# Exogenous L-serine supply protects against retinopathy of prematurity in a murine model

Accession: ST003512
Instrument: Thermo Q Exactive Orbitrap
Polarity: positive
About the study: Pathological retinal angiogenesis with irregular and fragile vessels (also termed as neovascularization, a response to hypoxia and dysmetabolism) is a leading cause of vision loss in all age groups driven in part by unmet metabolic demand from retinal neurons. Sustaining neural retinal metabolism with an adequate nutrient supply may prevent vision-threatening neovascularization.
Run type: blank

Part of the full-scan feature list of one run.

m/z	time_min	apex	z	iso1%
341.0920	4.42	5.8e3	-	-
200.1831	4.42	5.8e3	-	-
151.0112	4.42	5.8e3	-	-
680.4785	4.44	6.5e3	-	-
200.0731	4.46	7.8e3	-	-
93.0702	4.46	6.0e3	-	-
130.0497	4.49	6.0e3	-	-
188.1275	4.51	7.0e3	-	-
275.1592	4.53	9.8e3	-	-
305.9222	4.53	7.2e3	-	-
474.8925	4.55	9.5e3	-	-
721.6438	4.55	8.7e3	-	-
228.1198	4.57	8.7e3	-	-
326.8428	4.57	8.7e3	-	-
242.2834	4.57	8.0e3	-	-
664.4559	4.57	6.5e3	-	-
147.0549	4.60	6.5e3	-	-
217.1064	4.62	1.1e4	-	-
259.1168	4.62	7.0e3	-	-
373.1198	4.62	6.1e3	-	-
124.0523	4.64	8.9e3	-	-
88.4362	4.64	5.8e3	-	-
123.0302	4.66	1.8e4	-	-
420.9514	4.66	6.8e3	-	-
533.4416	4.66	6.0e3	-	-
663.4523	4.68	1.2e4	-	-
420.3177	4.68	6.0e3	-	-
313.2727	4.71	1.0e4	-	-
316.2837	4.71	7.1e3	-	-
101.0793	4.71	5.9e3	-	-
97.0400	4.73	4.5e4	-	-
74.1085	4.73	1.0e4	-	-
372.1493	4.73	7.8e3	-	-
225.9472	4.75	5.7e4	-	-
284.3303	4.75	1.3e4	-	-
270.0533	4.75	9.6e3	-	-
78.3380	4.75	6.3e3	-	-
293.0673	4.77	7.3e3	-	-
181.1217	4.77	6.0e3	-	-
200.0077	4.77	5.8e3	-	-
123.0804	4.79	1.2e4	-	-
253.1902	4.79	1.2e4	-	-
108.0684	4.79	9.6e3	-	-
292.0699	4.79	8.6e3	-	-
192.1588	4.79	7.5e3	-	-
351.0704	4.79	7.2e3	-	-
140.0104	4.79	6.0e3	-	-
310.0457	4.82	9.0e3	-	-
184.1116	4.82	6.7e3	-	-
259.1222	4.82	6.0e3	-	-
96.0447	4.84	4.6e4	-	-
144.0653	4.84	2.2e4	-	-
257.1487	4.84	1.0e4	-	-
151.0750	4.84	1.0e4	-	-
224.1485	4.84	8.7e3	-	-
368.4240	4.84	8.4e3	-	-
347.0370	4.84	7.1e3	-	-
212.1637	4.84	5.9e3	-	-
331.0630	4.86	1.7e4	-	-
200.2366	4.86	6.5e3	-	-
115.0503	4.88	5.3e4	-	-
116.0819	4.88	5.2e4	-	-
96.0560	4.88	5.1e4	-	-
111.0667	4.88	4.4e4	-	-
129.1021	4.88	4.3e4	-	-
155.0811	4.88	4.2e4	-	-
151.0610	4.88	4.1e4	-	-
172.0711	4.88	4.1e4	-	-
147.0760	4.88	3.7e4	-	-
141.1020	4.88	3.7e4	-	-
120.0557	4.88	3.5e4	-	-
111.0798	4.88	3.4e4	-	-
107.0606	4.88	3.3e4	-	-
139.0500	4.88	3.2e4	-	-
153.0655	4.88	3.1e4	-	-
121.0761	4.88	3.0e4	-	-
102.0665	4.88	2.9e4	-	-
99.0920	4.88	2.8e4	-	-
225.0972	4.88	2.8e4	-	-
150.0771	4.88	2.8e4	-	-
166.1077	4.88	2.5e4	-	-
204.1232	4.88	2.4e4	-	-
187.0033	4.88	2.4e4	-	-
161.0916	4.88	2.1e4	-	-
151.0862	4.88	1.9e4	-	-
93.0451	4.88	1.7e4	-	-
133.0759	4.88	1.7e4	-	-
187.0965	4.88	1.6e4	-	-
173.0804	4.88	1.1e4	-	-
183.9880	4.95	1.1e4	-	-
252.1254	4.95	5.8e3	-	-
106.0528	4.97	1.2e4	-	-
97.0651	4.97	1.0e4	-	-
273.0391	4.97	9.8e3	-	-
152.9481	4.97	8.0e3	-	-
304.2472	4.97	7.6e3	-	-
282.0510	4.97	7.0e3	-	-
192.1589	4.97	6.9e3	-	-
342.9740	4.97	6.7e3	-	-
345.0966	4.99	7.6e3	-	-
